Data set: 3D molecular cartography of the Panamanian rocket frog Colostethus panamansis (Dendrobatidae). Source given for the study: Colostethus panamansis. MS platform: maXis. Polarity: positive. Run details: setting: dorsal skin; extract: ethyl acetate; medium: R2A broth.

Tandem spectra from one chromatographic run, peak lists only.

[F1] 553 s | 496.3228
113.0890  4
114.1076  4
120.0971  9
169.0854  9
183.1034  25
183.1767  100
184.1821  18
211.1728  4
229.1908  7
235.1413  6
238.1552  11
253.1550  9
266.1528  89
267.1584  13
328.2717  4
351.2566  65
352.2589  12
379.2554  5

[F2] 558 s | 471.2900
102.0664  16
129.0846  18
130.0690  19
141.1241  16
148.0800  54
169.1579  13
188.0961  16
197.1590  100
211.1346  18
211.1801  19
225.1534  35
231.1346  20
245.1516  17
247.1683  56
249.1488  21
296.2192  13
306.1276  16
324.2525  16

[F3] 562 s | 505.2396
136.0960  15
202.1171  3
231.1325  100
232.1368  7
247.1447  21
248.1459  4
301.1181  4

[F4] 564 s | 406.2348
102.0685  9
120.0959  9
136.0946  100
137.0912  6
155.1055  5
161.1254  5
165.0753  7
190.0815  6
194.0688  7
200.1002  8
201.1513  7
202.1173  12
219.1376  5
228.1476  7
247.1471  26
264.0889  5
278.1086  6
305.1181  6

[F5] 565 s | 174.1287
103.0713  7
117.0743  6
118.0820  19
128.0676  8
130.0837  100
132.0626  13
146.0755  3

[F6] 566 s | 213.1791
100.0906  5
113.0513  15
114.0565  5
114.1105  19
121.0460  5
133.1198  7
135.0244  5
140.0923  6
140.1630  100
141.1674  21
167.0867  5
168.0735  5
168.1632  10
169.1450  5
170.1239  9
185.1928  11
186.1425  5
187.1531  10

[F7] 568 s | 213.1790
100.0907  17
114.0556  6
114.1082  40
133.1160  7
139.1024  5
140.1642  100
141.0824  8
141.1670  7
151.1339  7
156.1135  9
157.0983  5
166.0419  6
168.1637  15
169.0908  7
170.2170  8
183.1765  10
185.1013  16
185.1902  8

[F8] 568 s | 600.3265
102.0694  28
150.0790  16
181.1236  53
197.1576  83
209.1222  68
215.1706  53
216.1742  12
229.1857  15
243.1243  9
243.1685  19
263.1798  19
279.1777  17
310.1826  18
338.1837  100
339.1897  19
423.2856  42
424.2846  11
451.2876  12

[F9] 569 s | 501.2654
102.0701  30
129.0842  7
130.0688  28
141.0877  6
148.0827  27
159.1087  7
197.1575  100
213.1174  11
225.1555  15
241.1210  45
242.1215  9
243.1232  69
244.1266  6
259.1297  38
275.2111  6
286.1750  6
326.2106  7
354.2223  8

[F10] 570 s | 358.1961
112.0523  4
113.0524  5
126.0756  5
129.0837  27
130.0674  4
132.1216  26
134.0647  8
141.0857  5
141.1212  11
148.0830  4
152.0784  4
169.1245  11
169.1640  13
181.0879  9
197.1573  100
198.1600  12
211.1424  7
247.1614  5

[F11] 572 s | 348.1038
97.0791  5
98.9995  5
124.0566  5
136.0815  100
137.0821  13
149.0931  5
152.0801  13
165.0170  10
168.1372  5
173.1034  5
181.0934  5
187.1556  6
203.0914  5
257.1443  4
285.1508  5
305.1704  5
322.2276  5
329.2450  6

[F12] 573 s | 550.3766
116.0871  8
136.0839  6
171.0996  6
183.1344  7
183.1741  24
195.1396  14
197.1576  12
211.1725  11
212.1759  9
225.1550  7
229.1879  100
230.1981  9
239.1735  18
240.1866  6
322.2261  23
323.2296  9
326.2571  77
327.2616  21

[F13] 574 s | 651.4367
126.0746  7
136.0843  10
152.0815  8
183.1792  25
195.1456  10
197.1601  15
211.1774  23
239.1736  10
275.1642  8
280.2447  36
283.1722  8
308.2433  15
322.2238  24
330.2515  22
409.2995  13
427.3199  100
428.3167  33
429.3346  11

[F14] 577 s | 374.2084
107.0686  15
120.0982  100
121.1026  14
126.1068  8
131.0636  7
133.0490  8
138.1134  16
166.1090  45
167.1122  7
179.0804  6
181.1373  14
183.1390  37
197.1594  17
209.1469  15
210.1195  6
211.1114  8
261.1818  6
291.1103  6

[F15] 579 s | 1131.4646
127.0581  7
145.0721  32
163.0830  41
281.0826  11
299.0937  9
317.1093  45
325.1608  100
326.1686  13
327.1662  10
443.1589  23
479.1903  29
483.2146  12
487.2367  28
605.2357  9
641.2639  34
642.2541  8
649.3131  9
803.3401  21

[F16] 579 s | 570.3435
126.0742  7
136.0820  18
167.1423  4
183.1397  7
183.1767  4
195.1408  4
211.1350  5
213.1533  3
225.1564  9
230.1485  4
263.1790  100
264.1797  14
308.2084  5
314.2326  3
360.2450  81
361.2481  22
362.2523  3

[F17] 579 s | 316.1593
125.0880  11
130.0849  35
132.0981  27
144.0936  9
146.0826  45
147.0821  13
149.0824  22
159.1147  28
167.0550  9
169.1052  9
170.0871  34
173.1000  8
188.0969  100
189.0962  9
225.1364  24
270.1685  25
272.0349  8
272.1351  8

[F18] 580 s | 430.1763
137.0895  7
142.0718  6
153.1295  8
157.1220  9
169.1201  6
182.1501  10
245.0738  6
252.1255  6
253.1028  8
268.1292  7
269.1071  9
296.1213  100
297.1169  27
298.1198  8
322.2314  6
330.2263  6
369.1873  6
412.1812  10

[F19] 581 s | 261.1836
103.0707  5
105.0830  9
113.0506  6
114.0599  4
114.1085  6
119.0921  3
120.0976  100
121.0998  7
132.1014  9
146.1208  3
188.1707  36
189.1777  4
216.1692  12

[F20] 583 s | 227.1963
98.1111  12
99.1039  7
105.0818  7
112.1301  13
114.1035  31
114.1545  7
139.1189  7
154.1787  65
158.0488  48
182.1795  24
183.0813  7
183.1849  8
184.0706  12
186.0842  9
191.0469  7
199.2081  14
212.0686  100
213.0688  14

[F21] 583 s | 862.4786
166.1113  13
169.1588  20
197.1567  22
198.1566  5
263.1778  100
264.1788  12
298.2221  10
326.2193  52
327.2218  12
372.2090  31
373.2136  5
392.2399  9
443.2971  19
444.3003  7
471.2958  19
472.2938  13
588.3955  11
600.3527  11

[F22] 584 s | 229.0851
108.0608  8
125.0910  6
138.0556  4
158.0489  36
159.0541  4
184.0724  3
186.0863  8
212.0680  100
213.0724  12
214.0655  7

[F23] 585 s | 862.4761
136.0847  9
166.1084  13
169.1563  32
197.1571  15
263.1762  100
264.1846  25
298.2109  10
326.2195  40
327.2244  8
359.1917  8
372.2124  33
373.2231  11
443.2863  12
444.3077  7
471.2883  43
472.3117  15
588.3837  15
600.3593  8

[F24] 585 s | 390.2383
103.0671  7
120.0978  100
121.1003  16
126.0671  5
130.0840  6
132.1227  22
133.0800  6
144.1494  6
150.0791  6
176.0979  6
186.1183  18
187.1192  7
225.0815  7
230.1371  10
231.1160  8
231.1471  51
285.1965  6
354.0793  5

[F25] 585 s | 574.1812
119.0549  8
136.0815  100
137.0863  7
188.0950  5
197.1597  6
251.1162  6
283.1253  7
295.1194  13
339.1089  17
366.1758  10
367.1756  11
368.1934  13
394.1711  13
395.1801  5
410.1772  8
412.1923  11
456.1869  13
529.2703  8

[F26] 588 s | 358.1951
107.0669  6
126.1072  6
129.0878  5
134.0618  19
137.0847  5
141.0838  10
155.1015  6
159.1111  7
169.1102  5
181.0730  5
197.1571  100
198.1612  12
208.0868  5
227.1715  5
239.1521  5
247.1673  6
251.1490  5
298.0771  5

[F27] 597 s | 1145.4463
145.0715  19
163.0833  11
173.0485  33
183.0305  14
225.0477  13
263.0695  13
281.0812  57
299.0962  80
317.1101  100
318.1102  17
325.1574  30
330.1065  13
407.1265  10
443.1587  43
479.1843  92
480.1869  17
605.2388  10
641.2608  20

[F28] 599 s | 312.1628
107.1000  10
109.1167  8
144.1009  8
146.0875  8
156.1036  24
168.1024  11
170.1234  13
180.1001  9
188.1009  8
194.1234  15
208.1329  11
220.1112  8
222.1266  17
240.1373  9
241.1341  9
249.1409  9
295.1508  100
296.1519  16

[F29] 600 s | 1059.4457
145.0713  26
163.0801  39
281.0823  9
299.0981  34
317.1064  54
318.1156  10
325.1596  100
326.1661  18
330.1074  29
443.1635  30
479.1874  42
487.2312  24
504.2801  10
605.2316  22
641.2513  24
649.2924  10
803.3358  12
965.3949  10

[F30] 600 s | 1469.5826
281.0815  13
299.0940  22
317.1086  93
318.1100  8
325.1609  14
330.1114  29
443.1603  36
444.1579  13
445.1624  9
479.1856  100
480.1854  10
605.2347  14
641.2579  70
642.2648  20
643.2687  7
803.3323  34
965.3932  9
966.4251  9

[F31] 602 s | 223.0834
103.0674  18
120.0998  100
137.1495  22
148.9864  13
163.1097  16
164.1151  15
165.0456  19
166.1148  28
181.1232  26
181.1638  19
191.0271  31
205.1565  15
207.0504  23
207.0613  32
207.0943  17
209.0460  23
215.0144  27
221.1648  16

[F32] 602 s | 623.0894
287.9875  6
289.9833  10
292.9647  5
330.0008  8
332.0023  12
333.9955  6
352.0101  11
352.9932  5
394.0268  24
414.0355  17
416.0319  16
456.0509  20
458.0487  8
476.0601  26
478.0561  38
540.0815  100
541.0868  12
558.0964  31

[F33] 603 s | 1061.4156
145.0704  30
163.0816  50
289.1350  27
299.0934  39
317.1100  58
325.1567  100
326.1641  24
330.1099  24
342.1991  13
347.1441  10
443.1643  23
444.1637  12
479.1805  53
487.2343  25
641.2605  41
666.3243  12
803.3196  22
833.3749  13

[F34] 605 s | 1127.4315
145.0699  32
148.0311  12
163.0809  28
173.0441  15
225.0487  10
263.0675  13
281.0766  17
299.0948  48
317.1097  100
325.1601  83
326.1566  9
330.1106  10
335.1224  10
443.1594  14
479.1864  68
641.2578  30
642.2761  10
803.3447  15

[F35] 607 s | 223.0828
111.0654  37
125.1141  27
135.0620  26
157.0981  26
170.0592  24
176.0915  22
179.0301  30
191.0363  33
195.0297  31
207.0658  27
209.0439  100
211.0477  28

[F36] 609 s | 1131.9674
127.0570  11
145.0712  33
163.0824  29
281.0854  10
289.1312  20
299.0919  39
317.1074  63
325.1586  100
326.1630  12
443.1694  20
479.1797  59
480.1743  27
483.2035  12
487.2336  32
641.2537  31
642.2571  14
803.3424  17
804.3439  11

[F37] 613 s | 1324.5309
155.0859  10
281.0741  9
299.0918  15
317.1115  67
318.1162  10
330.1014  20
364.1249  8
443.1526  40
479.1859  100
481.2076  9
641.2622  39
642.2589  15
803.3350  16
804.3372  8
805.3480  8
965.4166  11
1127.4952  12
1149.4495  9

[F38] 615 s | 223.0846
97.0788  24
108.0849  33
118.0875  30
125.1008  33
136.1038  33
148.1291  28
153.0621  27
170.0551  31
179.1447  28
180.9672  25
192.0277  28
197.0086  33
199.0263  24
200.0083  26
207.0303  24
207.0617  100
209.0436  81
221.1479  31

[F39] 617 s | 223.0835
108.0944  7
110.0903  7
135.0577  9
141.1028  8
167.0843  7
175.0611  9
179.0840  16
191.0278  54
192.0248  15
195.0217  15
196.9985  12
207.0617  66
208.0610  11
209.0392  100
210.0399  14
211.0417  17
213.0392  6
220.1540  8

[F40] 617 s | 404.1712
95.0978  5
136.0788  100
144.0801  4
153.0236  8
165.0101  5
171.0349  14
182.1487  5
189.0892  5
193.1203  4
196.1568  6
211.1727  7
213.0486  12
213.1561  4
253.0825  5
298.0390  5
313.2108  5
359.0831  5
387.1482  4

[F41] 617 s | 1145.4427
145.0674  8
163.0876  6
173.0462  22
183.0300  9
247.1606  5
281.0805  26
299.0945  63
300.0980  5
317.1071  100
325.1534  23
335.1184  6
407.1290  8
443.1527  28
444.1629  7
479.1831  64
606.2412  5
641.2674  14
642.2537  6

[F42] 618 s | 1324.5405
127.0581  11
173.0420  9
173.1040  10
299.0920  21
317.1082  60
318.1173  13
325.1667  10
330.0940  10
330.1126  10
443.1565  29
479.1827  100
480.1801  33
481.1795  11
641.2562  47
642.2495  19
803.3387  38
804.3470  10
965.4066  12

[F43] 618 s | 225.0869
152.0709  3
179.0842  100
180.0857  12
191.0292  6
197.0951  9
207.0826  40
208.0895  7
210.0425  4

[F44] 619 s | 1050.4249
145.0690  24
163.0820  44
173.0470  8
299.0904  24
317.1108  30
325.1577  100
402.1767  18
443.1619  16
479.1825  63
480.1937  14
483.1950  10
487.2287  23
564.2477  9
605.2282  16
641.2582  30
642.2591  9
803.3373  19
965.3984  11

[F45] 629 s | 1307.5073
99.0007  8
99.0535  5
145.0649  6
163.0849  7
183.0291  7
225.0458  6
263.0711  6
281.0804  15
299.0964  40
317.1071  94
443.1513  27
479.1834  100
480.1891  21
605.2369  11
641.2582  33
642.2664  12
803.3309  11
965.4083  9

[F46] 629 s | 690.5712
97.1111  9
109.1158  12
116.0898  11
130.0667  9
237.2520  22
239.2670  8
254.1233  13
280.3004  12
317.1824  9
353.2757  8
357.1902  10
547.5419  26
548.5400  11
548.5735  10
549.5576  100
550.5663  29
551.5851  22
552.5795  8

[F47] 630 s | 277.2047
109.1190  5
124.1000  5
162.0916  6
163.0983  4
179.1327  24
180.1353  7
189.1025  4
203.1330  10
205.1024  5
207.1375  7
216.0654  4
220.1818  5
233.1500  5
233.1876  4
235.2008  100
236.2036  11
254.2126  4
275.1022  4

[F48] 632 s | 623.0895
269.9745  6
274.9692  7
289.9861  7
332.0008  15
352.0059  7
374.0155  7
394.0242  29
414.0350  16
416.0293  13
456.0503  22
458.0466  10
476.0613  21
478.0524  43
479.0523  7
540.0784  100
541.0858  14
558.0931  40
621.5063  11

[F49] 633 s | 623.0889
126.0085  5
269.9695  6
289.9827  10
330.0011  7
331.9964  18
352.0093  9
354.0068  6
394.0230  26
414.0311  16
416.0263  14
456.0482  24
458.0447  5
476.0589  27
478.0539  41
540.0793  100
541.0834  9
558.0923  38
621.5031  13

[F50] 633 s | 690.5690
125.1469  8
149.1594  8
216.0166  8
220.2423  10
237.2498  8
239.2702  38
300.7567  9
313.3159  17
330.0899  10
381.3101  8
456.2340  8
531.1901  9
547.5559  31
548.5541  30
549.5628  100
550.5681  51
551.5737  42
552.5900  11

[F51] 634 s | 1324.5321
155.0931  24
173.0449  27
281.0806  13
296.1326  9
299.0912  19
317.1071  68
425.1450  8
443.1584  20
479.0974  14
479.1790  100
480.1886  22
481.1807  9
497.1887  9
641.2487  45
642.2612  11
643.2905  12
803.3249  20
965.4126  18

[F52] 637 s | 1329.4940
175.1206  24
297.1641  19
299.0928  26
317.1101  53
325.1429  25
325.1724  20
429.9354  21
443.1543  32
479.1830  100
480.1656  22
641.2669  39
642.2780  21
724.3328  20
726.1909  22
794.8941  21
803.3255  34
919.5864  20
1056.7057  21

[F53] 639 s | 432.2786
107.1005  27
119.1017  100
120.1087  10
133.0792  6
135.0972  72
145.0198  6
159.1363  5
164.1361  7
182.1463  6
196.0493  6
201.0356  5
231.1783  6
235.2089  6
260.1263  6
295.1066  5
311.3289  8
389.2477  8
429.3364  7

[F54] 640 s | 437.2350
131.0599  21
137.1140  24
138.0751  23
156.1199  24
173.0488  28
178.0942  100
183.1102  25
194.1039  25
199.1007  22
208.1151  22
210.0389  36
212.0828  21
224.1106  29
286.2286  25
327.0580  25
390.2235  42
434.3548  21
434.4406  24

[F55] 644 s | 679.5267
97.1144  12
100.0886  14
109.1136  16
212.0943  12
213.1179  12
275.1199  12
284.1483  17
311.2976  23
335.2668  12
464.2625  12
511.2068  15
537.4877  14
537.5594  100
538.5581  61
592.2930  12
663.3576  12
676.2657  12
677.3527  12

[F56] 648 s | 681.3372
109.1157  14
229.0717  12
268.2975  25
270.2856  15
325.2057  12
351.2007  15
365.1725  14
367.2106  12
369.1888  13
454.1953  12
537.5584  100
538.5651  19
591.3563  61
593.3726  13
635.3467  17
678.4669  12
678.5374  20
679.5402  45

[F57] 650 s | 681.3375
109.1160  13
125.1447  13
130.1050  9
179.1271  10
205.1428  9
210.2544  10
219.1664  11
270.2777  10
333.2566  10
388.1545  9
537.5608  100
538.5638  35
539.5688  12
591.3589  25
592.3596  10
622.1171  12
635.3499  22
679.4543  10

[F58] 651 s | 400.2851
107.0992  5
134.0780  17
144.1084  3
146.1144  5
150.0750  100
151.0760  8
159.1351  4
177.1030  3
188.1393  4
190.1075  8
191.1206  5
206.1527  3
364.2711  16
365.2759  8
382.2925  15
383.2903  6

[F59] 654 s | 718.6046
95.0957  8
135.1304  7
155.0971  9
181.0776  8
197.1488  7
239.2768  9
243.1931  8
265.2877  17
308.3453  7
311.3024  10
313.3106  8
419.2447  7
575.5776  92
576.5836  31
577.5959  100
578.5925  24
579.5681  13
579.6083  22

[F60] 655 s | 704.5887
123.1351  11
126.0888  7
129.0961  6
144.0655  6
164.1290  6
193.1047  5
221.1380  8
237.2509  7
280.2970  6
354.2609  6
359.1281  5
386.1228  5
409.2741  5
426.1446  6
563.5797  100
564.5811  39
565.5795  18
583.3487  6

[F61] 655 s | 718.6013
117.1036  12
123.1256  7
149.1526  8
153.1502  12
239.2755  9
265.2906  9
266.2897  10
303.0553  8
346.1521  8
351.2520  8
379.1965  8
405.2408  11
575.5779  88
576.5793  30
577.5969  100
578.5986  50
579.5983  24
579.6344  18

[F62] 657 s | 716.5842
118.1072  7
121.1168  6
164.9409  6
215.1145  6
237.2505  7
244.1633  7
248.2873  6
280.3024  8
281.1996  7
308.3362  6
335.2679  7
339.3015  6
339.3412  8
551.5676  6
575.5743  33
576.5778  22
577.5961  100
578.6036  20

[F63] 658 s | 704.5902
97.1138  7
109.1141  7
111.1297  7
137.1529  8
152.0791  8
153.1833  6
160.0675  6
164.0311  6
237.2506  10
265.1981  6
280.3082  7
307.2342  6
374.1706  6
386.2355  7
402.2842  6
563.5790  100
564.5842  29
565.5880  18

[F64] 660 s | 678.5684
95.0996  13
125.1153  9
135.1016  8
137.1476  8
237.1880  8
254.2791  8
263.1924  8
268.2965  11
270.2792  28
300.1579  8
367.0731  8
379.2878  8
406.3513  9
447.0807  8
535.5660  8
537.5569  100
538.5666  46
539.5628  8

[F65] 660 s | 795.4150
164.9423  28
169.1548  23
174.0652  30
269.1092  25
291.1338  26
344.1737  24
346.0500  30
392.0793  23
394.2901  23
469.2280  27
481.8925  31
483.3092  28
512.3095  38
569.4244  25
659.4165  30
705.4325  100
706.4407  28
749.4231  54

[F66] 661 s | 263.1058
116.0630  3
117.0703  4
142.0740  18
147.1026  5
149.1154  3
151.1047  4
157.0667  3
175.0924  3
207.1196  5
215.2038  3
235.1157  100
235.1850  4
236.1215  28
261.1667  5

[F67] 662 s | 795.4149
169.1529  58
175.0170  62
265.1936  58
294.0759  57
305.1956  70
313.1227  57
340.1566  58
365.2684  100
437.2598  61
440.3374  58
467.2159  66
479.2976  86
515.1599  60
550.3141  72
576.2311  62
638.2388  59
705.4345  65
749.4266  81

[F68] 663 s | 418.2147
130.0818  100
131.0815  10
153.0871  12
160.1306  11
187.1478  43
188.1521  13
197.1292  9
215.0991  9
215.1454  35
216.1570  9
225.1347  20
259.1495  9
261.1574  40
262.1637  14
301.1558  25
336.2837  13
381.3323  13
382.3288  12

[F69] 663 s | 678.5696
131.0281  6
147.1065  6
227.0979  5
239.2666  11
240.0638  5
248.1669  6
251.1553  7
268.3003  6
270.2826  15
281.2100  5
313.3137  11
314.3130  6
339.2824  6
363.1989  7
537.5554  100
538.5599  31
539.5662  12
570.3154  5

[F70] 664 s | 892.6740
99.0951  5
124.0623  5
149.1501  5
191.1327  4
220.0629  10
221.0668  5
251.0781  4
265.2932  5
305.1265  5
317.2501  5
324.2752  4
326.1048  10
496.4001  5
524.2659  5
589.5286  5
589.5953  100
590.5954  43
591.6044  16

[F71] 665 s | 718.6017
107.1018  5
109.1152  6
153.1469  5
164.9388  7
222.1045  6
265.2854  14
335.1900  7
339.3275  8
340.3416  5
358.1902  5
363.1601  6
419.3068  7
575.5770  60
576.5759  29
577.5942  100
578.5956  63
579.5884  21
698.3577  6

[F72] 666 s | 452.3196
97.1176  5
108.0997  4
111.0983  5
112.0906  5
112.1332  5
121.1212  5
136.0823  5
137.1477  7
140.0966  5
141.0268  5
149.1556  4
163.1717  5
191.1998  4
280.3016  20
311.2976  100
312.2953  16
371.3053  6
449.2244  4

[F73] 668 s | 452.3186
107.0990  3
113.0719  3
121.1196  4
135.1323  3
140.0865  3
155.0289  11
216.0897  5
237.2517  4
247.0584  4
257.1444  4
280.2995  28
281.3027  4
311.2987  100
312.3023  29

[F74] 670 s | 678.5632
95.0995  6
109.1139  5
155.0293  9
164.9405  6
173.1039  7
194.1720  7
239.2669  8
268.3029  8
270.2802  7
320.2713  7
321.0821  9
365.2719  6
396.2683  5
502.2151  5
537.5547  100
538.5627  34
591.3679  9
676.0963  7
